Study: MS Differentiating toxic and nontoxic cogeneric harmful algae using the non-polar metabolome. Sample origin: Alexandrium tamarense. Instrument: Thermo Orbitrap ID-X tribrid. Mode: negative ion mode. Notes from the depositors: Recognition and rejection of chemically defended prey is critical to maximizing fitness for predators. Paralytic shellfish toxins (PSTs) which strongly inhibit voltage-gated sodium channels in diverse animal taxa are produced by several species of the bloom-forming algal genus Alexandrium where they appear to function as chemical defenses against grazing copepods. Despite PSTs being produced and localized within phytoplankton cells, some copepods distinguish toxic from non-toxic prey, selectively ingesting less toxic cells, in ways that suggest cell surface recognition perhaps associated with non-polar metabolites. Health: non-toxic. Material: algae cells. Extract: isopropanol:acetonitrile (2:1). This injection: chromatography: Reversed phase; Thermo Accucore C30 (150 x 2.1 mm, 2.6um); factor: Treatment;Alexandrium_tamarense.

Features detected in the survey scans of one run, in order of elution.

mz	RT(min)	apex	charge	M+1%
1129.760	6.89	2.0e5	1	77
1203.809	6.89	1.4e5	1	70
1006.757	6.90	3.0e5	1	61
754.657	6.90	1.6e5	1	59
1106.789	6.91	3.5e5	1	71
978.754	6.91	1.5e5	1	60
1145.750	6.91	1.1e5	1	72
1029.730	6.91	1.1e5	1	63
1210.858	6.92	5.8e5	1	77
1089.482	6.92	1.5e5	1	52
1103.778	6.93	1.9e5	1	59
1313.851	6.93	1.3e5	1	59
1229.825	6.93	1.3e5	1	79
698.630	6.93	1.0e5	-	-
905.725	6.93	1.0e5	1	70
728.641	6.94	3.6e5	1	49
1075.815	6.94	2.9e5	1	71
1692.425	6.94	2.7e5	1	98
1205.825	6.94	2.7e5	1	82
1290.870	6.94	1.7e5	1	74
879.709	6.94	1.5e5	1	60
1222.909	6.95	2.3e5	1	71
159.975	6.95	1.4e5	-	-
1691.425	6.95	1.4e5	-	-
869.559	6.95	1.3e5	1	73
1304.861	6.95	1.1e5	1	77
983.540	6.95	2.5e5	-	-
495.479	6.96	1.4e5	-	-
355.019	6.96	1.2e5	-	-
952.708	6.97	1.0e5	1	93
956.743	6.98	1.1e5	-	-
1089.831	6.99	1.8e5	1	82
1262.940	6.99	1.4e5	1	93
1752.064	6.99	1.2e5	-	-
1003.746	6.99	1.0e5	1	82
1087.852	7.00	5.8e5	1	70
953.529	7.00	1.7e5	1	67
1040.791	7.01	3.0e5	1	66
1134.794	7.01	2.4e5	1	83
767.599	7.01	2.0e5	1	61
1036.783	7.01	1.8e5	1	75
1765.443	7.01	1.8e5	1	149
341.145	7.01	1.2e5	-	-
768.446	7.02	2.5e5	2	118
944.735	7.02	1.4e5	1	76
1315.865	7.02	1.2e5	1	73
1121.750	7.03	5.2e5	1	72
665.620	7.04	2.1e5	1	49
1185.783	7.05	4.9e5	1	87
1147.765	7.05	4.1e5	1	80
945.683	7.05	3.8e5	1	60
748.403	7.05	3.4e5	1	41
712.646	7.05	2.0e5	1	58
1105.793	7.06	2.6e5	1	65
1273.812	7.07	3.6e5	1	95
1231.840	7.07	2.9e5	1	80
1696.151	7.07	1.8e5	1	117
1054.807	7.07	4.1e5	1	63
1839.462	7.07	1.2e5	1	162
1148.810	7.08	1.8e5	1	92
791.599	7.08	1.0e5	1	59
831.636	7.09	6.6e5	1	57
958.751	7.09	2.5e5	1	65
1596.119	7.10	3.0e5	1	122
713.574	7.12	5.1e5	1	48
933.756	7.12	1.9e5	1	72
933.683	7.12	1.3e5	1	77
712.578	7.12	1.1e5	-	-
609.594	7.13	3.2e5	1	49
1060.804	7.14	1.4e5	1	75
1103.846	7.15	1.6e5	1	71
1913.480	7.15	1.1e5	1	154
1060.768	7.16	1.8e5	1	65
1037.780	7.16	1.6e5	1	84
756.673	7.18	1.3e5	1	49
1566.934	7.19	1.2e5	-	-
1068.822	7.21	1.9e5	1	60
1117.862	7.21	1.6e5	1	86
1457.943	7.21	1.1e5	1	86
922.402	7.22	4.3e5	1	42
158.975	7.22	3.3e5	-	-
1010.789	7.22	1.3e5	1	41
293.176	7.23	3.3e5	-	-
732.446	7.23	2.7e5	2	92
170.833	7.23	1.5e5	-	-
958.752	7.24	2.5e5	1	67
231.932	7.24	1.2e5	-	-
1066.807	7.25	1.2e5	1	78
1082.838	7.29	1.5e5	1	86
696.651	7.30	1.1e5	1	40
1433.944	7.30	1.1e5	1	109
1383.928	7.33	5.5e5	1	78
776.434	7.33	1.8e5	1	39
1080.823	7.33	1.8e5	1	61
740.678	7.33	1.4e5	1	43
1371.055	7.35	2.3e5	1	99
1600.149	7.37	1.1e5	1	88
248.961	7.39	2.7e5	-	-
259.002	7.39	1.4e5	-	-
1094.838	7.40	1.0e5	1	90
231.932	7.44	1.5e5	-	-
773.495	7.46	1.4e5	2	74
1569.980	7.47	2.5e5	1	109
1588.085	7.48	1.4e5	1	137
1453.932	7.49	3.6e5	1	100
1411.959	7.49	1.8e5	1	115
1635.167	7.52	1.7e5	1	86
1488.054	7.55	1.0e5	1	88
1514.069	7.56	1.5e5	1	96
1566.970	7.56	1.0e5	1	87
1592.992	7.59	1.3e5	1	128
1649.184	7.59	1.2e5	1	127
768.709	7.61	1.2e5	-	-
1435.992	7.65	4.1e5	1	101
1580.992	7.67	1.0e5	1	98
1607.008	7.69	1.2e5	1	122
1616.115	7.70	2.7e5	1	108
1517.176	7.70	1.0e5	1	95
1695.040	7.71	6.6e5	1	132
1413.975	7.71	2.1e5	1	93
1207.754	7.71	1.7e5	1	75
945.720	7.72	1.1e5	1	80
257.052	7.75	1.4e5	-	-
995.735	7.76	2.7e5	1	75
1479.150	7.77	1.1e5	1	102
1542.101	7.79	2.6e5	1	93
1448.005	7.79	1.3e5	1	79
1313.943	7.79	1.2e5	1	84
1595.009	7.80	3.8e5	1	120
1516.085	7.80	1.7e5	1	95
1621.024	7.81	6.1e5	1	116
384.935	7.84	1.1e5	-	-
158.975	7.85	1.2e5	-	-
351.008	7.85	1.0e5	-	-
1630.154	7.86	3.1e5	1	100
1703.075	7.88	2.5e5	1	122
747.609	7.95	4.9e5	1	70
1644.169	7.95	3.5e5	1	108
749.620	7.98	1.1e5	-	-
1687.080	8.02	2.5e5	1	144
1235.785	8.03	1.4e5	1	110
1456.029	8.06	1.6e5	1	104
452.923	8.11	1.5e5	-	-
1470.045	8.14	1.9e5	1	77
1556.069	8.19	1.1e5	1	127
1582.084	8.21	1.7e5	1	105
384.935	8.22	1.8e5	-	-
180.973	8.27	3.0e5	-	-
479.091	8.27	1.5e5	-	-
949.751	8.27	1.0e5	1	64
345.104	8.28	3.5e5	1	11
257.052	8.28	2.4e5	-	-
405.071	8.28	1.2e5	-	-
569.022	8.38	1.1e5	-	-
588.897	8.38	1.3e5	-	-
520.911	8.39	2.2e5	-	-
358.994	8.39	1.3e5	-	-
537.018	8.40	1.2e5	-	-
341.004	8.42	1.9e5	-	-
257.052	8.47	1.1e5	-	-
1610.115	8.49	2.3e5	1	109
601.029	8.52	1.2e5	-	-
1624.131	8.59	4.3e5	1	107
1598.116	8.61	1.1e5	1	118
451.039	8.64	1.0e5	-	-
387.026	8.66	1.2e5	-	-
308.998	8.70	1.5e5	-	-
467.014	8.71	1.0e5	-	-
355.019	8.73	1.4e5	-	-
505.011	8.73	1.2e5	-	-
520.911	8.83	2.9e5	-	-
588.897	8.83	2.1e5	-	-
510.882	8.83	1.2e5	-	-
384.935	8.84	4.5e5	-	-
300.992	8.84	1.1e5	-	-
306.919	8.85	1.2e5	-	-
487.020	8.86	1.6e5	-	-
519.027	8.86	1.3e5	-	-
259.002	8.90	1.4e5	-	-
316.948	8.93	4.5e5	-	-
452.923	8.99	4.7e5	1	8
520.911	9.01	3.3e5	-	-
226.995	9.03	1.1e5	-	-
588.897	9.03	2.5e5	-	-
373.010	9.03	1.9e5	-	-
405.017	9.03	1.8e5	-	-
442.894	9.03	1.5e5	-	-
578.868	9.03	1.2e5	-	-
158.975	9.04	2.1e5	-	-
241.011	9.06	1.1e5	-	-
656.885	9.07	1.4e5	-	-
510.882	9.08	1.5e5	-	-
501.036	9.08	1.0e5	-	-
291.008	9.13	1.4e5	-	-
204.989	9.13	1.2e5	-	-
250.995	9.19	1.2e5	-	-
423.007	9.20	1.6e5	-	-
547.022	9.20	1.0e5	-	-
374.906	9.23	1.4e5	-	-
391.001	9.37	1.5e5	-	-
419.032	9.37	1.2e5	-	-
440.998	9.37	1.2e5	-	-
1665.958	9.39	2.0e5	-	-
451.002	9.39	1.1e5	-	-
455.014	9.41	1.6e5	-	-
437.023	9.41	1.4e5	-	-
323.013	9.42	1.4e5	-	-
593.082	9.42	1.2e5	-	-
473.005	9.46	1.2e5	-	-
332.998	9.48	1.2e5	-	-
583.038	9.49	1.2e5	-	-
276.992	9.49	1.1e5	-	-
218.989	9.52	1.0e5	-	-
1623.330	9.54	1.2e5	1	93
469.030	9.72	1.4e5	-	-
619.020	9.72	1.1e5	-	-
483.009	9.73	1.1e5	-	-
646.856	10.68	3.8e5	-	-
510.882	10.73	3.6e5	-	-
609.098	10.73	1.0e5	-	-
580.865	10.75	1.3e5	-	-
638.824	10.80	1.0e5	-	-
238.932	10.82	1.2e5	-	-
500.853	10.83	1.1e5	-	-
442.894	10.84	3.1e5	-	-
568.839	10.94	1.4e5	-	-
648.853	11.00	1.3e5	-	-
704.815	11.01	1.5e5	-	-
611.095	11.03	1.0e5	-	-
772.802	11.10	1.4e5	-	-
716.841	11.10	1.2e5	-	-
636.827	11.17	1.8e5	-	-
774.799	11.18	1.1e5	-	-
645.056	11.18	1.0e5	-	-
306.919	11.25	1.9e5	-	-
444.891	11.31	1.1e5	-	-
631.040	11.44	1.1e5	-	-
706.812	11.44	1.1e5	-	-
512.879	11.45	1.4e5	-	-
374.906	11.53	2.1e5	-	-
714.844	11.54	3.5e5	1	14
840.790	11.60	1.4e5	-	-
578.868	11.61	4.0e5	-	-
782.831	11.68	3.1e5	-	-
850.819	11.69	2.5e5	-	-
986.794	11.69	1.3e5	-	-
787.846	11.69	1.0e5	-	-
753.852	11.70	1.4e5	-	-
719.858	11.70	1.2e5	-	-
918.806	11.71	1.8e5	-	-
821.840	11.71	1.6e5	-	-
996.823	11.72	4.1e5	-	-
1132.798	11.72	2.2e5	-	-
519.027	11.72	1.1e5	-	-
928.835	11.73	5.3e5	1	17
1064.810	11.73	2.4e5	1	27
192.989	11.73	1.5e5	-	-
355.019	11.73	1.4e5	-	-
276.992	11.73	1.2e5	-	-
401.005	11.73	1.2e5	-	-
387.026	11.73	1.1e5	-	-
690.879	11.74	2.0e5	-	-
423.007	11.74	2.0e5	-	-
259.002	11.74	1.8e5	-	-
405.017	11.74	1.7e5	-	-
341.004	11.74	1.6e5	-	-
291.008	11.74	1.6e5	-	-
455.014	11.74	1.3e5	-	-
273.017	11.74	1.2e5	-	-
537.018	11.74	1.1e5	-	-
242.987	11.74	1.0e5	-	-
299.099	11.75	3.0e5	-	-
813.480	11.75	2.8e5	1	37
811.464	11.75	2.8e5	1	45
758.866	11.75	2.3e5	-	-
975.533	11.75	2.1e5	1	55
984.542	11.75	1.7e5	-	-
894.841	11.75	1.5e5	-	-
308.998	11.75	1.4e5	-	-
241.011	11.75	1.3e5	-	-
437.023	11.75	1.3e5	-	-
469.030	11.75	1.3e5	-	-
226.995	11.75	1.3e5	-	-
962.829	11.75	1.2e5	-	-
429.267	11.75	1.2e5	-	-
419.032	11.75	1.1e5	-	-
954.531	11.75	1.0e5	-	-
323.013	11.76	1.4e5	-	-
1166.792	11.76	1.4e5	-	-
345.104	11.76	1.3e5	-	-
1098.804	11.76	1.1e5	-	-
672.859	11.76	1.0e5	-	-
373.010	11.77	1.9e5	-	-
1200.785	11.77	1.5e5	-	-
1030.817	11.77	1.3e5	-	-
861.851	11.77	1.1e5	-	-
826.854	11.78	2.0e5	-	-
358.994	11.78	1.1e5	-	-
180.973	11.79	3.1e5	-	-
526.868	11.83	1.2e5	-	-
594.854	11.83	1.1e5	-	-
390.892	11.83	1.1e5	-	-
844.595	11.87	1.4e5	1	56
975.533	11.87	1.3e5	-	-
765.483	11.87	1.1e5	1	35
